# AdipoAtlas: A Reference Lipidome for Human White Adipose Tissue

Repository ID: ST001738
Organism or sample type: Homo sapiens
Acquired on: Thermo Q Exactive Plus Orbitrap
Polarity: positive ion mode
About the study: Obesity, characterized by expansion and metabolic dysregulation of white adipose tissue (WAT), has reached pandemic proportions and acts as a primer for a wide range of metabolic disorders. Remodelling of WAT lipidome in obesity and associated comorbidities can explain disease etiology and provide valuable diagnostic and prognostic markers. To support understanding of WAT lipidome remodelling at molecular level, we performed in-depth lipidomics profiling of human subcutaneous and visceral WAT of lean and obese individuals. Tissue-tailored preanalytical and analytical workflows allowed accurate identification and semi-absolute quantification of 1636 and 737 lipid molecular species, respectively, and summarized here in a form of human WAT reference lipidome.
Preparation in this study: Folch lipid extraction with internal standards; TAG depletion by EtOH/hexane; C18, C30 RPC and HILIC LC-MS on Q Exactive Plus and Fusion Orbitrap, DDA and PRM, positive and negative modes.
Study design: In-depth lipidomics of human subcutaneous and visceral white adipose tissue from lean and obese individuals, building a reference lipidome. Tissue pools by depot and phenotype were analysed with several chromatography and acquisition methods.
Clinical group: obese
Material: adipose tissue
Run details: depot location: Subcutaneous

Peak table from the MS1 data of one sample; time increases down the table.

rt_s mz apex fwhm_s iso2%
2 214.095 4.9e5 3 -
2 215.087 3.2e5 3 -
2 163.098 2.2e6 3 -
2 165.077 6.7e5 2 -
2 153.077 6.2e5 2 -
2 179.093 5.5e5 5 -
2 152.082 5.4e5 3 -
2 156.077 5.2e5 3 -
2 150.103 3.5e5 2 -
2 177.077 3.0e5 2 -
2 151.061 2.9e5 2 -
2 164.118 2.8e5 3 -
2 158.092 2.6e5 8 -
2 180.113 2.0e5 3 -
3 151.012 7.5e5 3 -
3 157.170 6.8e5 2 -
3 203.032 5.4e5 3 -
3 169.145 5.1e5 3 -
3 168.150 4.9e5 2 -
3 185.959 4.6e5 2 -
3 184.144 3.1e5 2 -
3 162.006 3.0e5 2 -
3 170.165 2.8e5 2 -
3 267.968 2.7e5 2 -
3 179.035 2.6e5 2 -
3 154.134 2.3e5 5 -
3 167.000 2.1e5 2 -
3 269.966 2.0e5 2 -
3 182.165 1.9e5 3 -
3 186.995 4.8e5 2 -
3 183.149 4.3e5 3 -
3 245.078 2.8e5 24 -
3 198.951 2.4e5 2 -
3 205.028 2.3e5 2 -
3 324.217 2.3e5 4 -
3 220.167 2.2e5 4 -
3 322.259 1.9e5 4 -
4 184.181 5.6e5 2 -
4 155.118 5.2e5 3 -
4 160.987 2.8e5 11 -
4 152.948 1.1e6 4 -
4 415.776 3.1e5 4 -
4 185.165 3.0e5 2 -
4 502.711 2.2e5 4 -
5 324.846 8.9e5 4 -
5 322.847 7.0e5 4 -
5 413.778 4.7e5 4 -
5 326.844 4.1e5 4 -
5 411.780 2.3e5 4 -
5 167.093 3.4e5 5 -
5 157.084 2.7e5 24 -
6 161.082 2.6e5 5 -
6 187.004 2.4e5 3 -
6 176.983 2.0e6 27 -
6 218.009 8.6e5 26 -
6 162.112 4.6e5 9 -
7 199.039 2.0e6 5 -
7 223.096 3.7e5 7 -
8 307.096 2.2e5 5 -
8 151.098 1.3e6 6 -
8 183.061 1.1e6 6 -
8 160.970 3.2e5 29 -
8 204.125 2.9e5 4 -
8 219.135 2.6e5 8 -
8 175.098 1.9e5 9 -
9 161.968 9.4e5 8 -
10 205.994 4.5e5 7 -
10 203.069 1.9e5 26 -
10 165.051 1.7e6 7 -
10 181.979 2.1e5 10 -
10 227.991 1.9e5 22 -
11 214.084 2.8e5 14 -
11 177.981 2.0e6 27 -
11 164.967 7.4e5 9 -
11 297.942 2.1e5 24 -
11 173.079 2.0e5 25 -
12 183.061 1.6e6 3 -
12 179.978 3.1e5 27 -
12 201.002 3.4e5 10 -
12 202.109 2.5e5 3 -
12 187.004 2.4e5 6 -
12 198.996 2.0e5 11 -
13 204.994 3.9e5 26 -
13 198.997 2.0e5 5 -
13 171.101 1.9e5 27 -
13 167.048 3.2e5 26 -
14 200.004 2.2e6 32 40
14 320.958 4.7e5 23 46
14 176.988 2.6e5 26 -
14 315.964 2.3e5 23 -
14 167.964 1.9e5 25 -
14 177.055 7.5e5 30 -
14 174.957 3.4e5 18 -
15 159.016 2.6e5 25 -
15 165.965 2.6e5 27 -
15 184.144 2.5e5 27 -
16 161.968 9.4e5 17 -
16 276.196 1.9e5 27 -
17 183.061 1.9e6 17 -
17 202.994 1.8e6 4 -
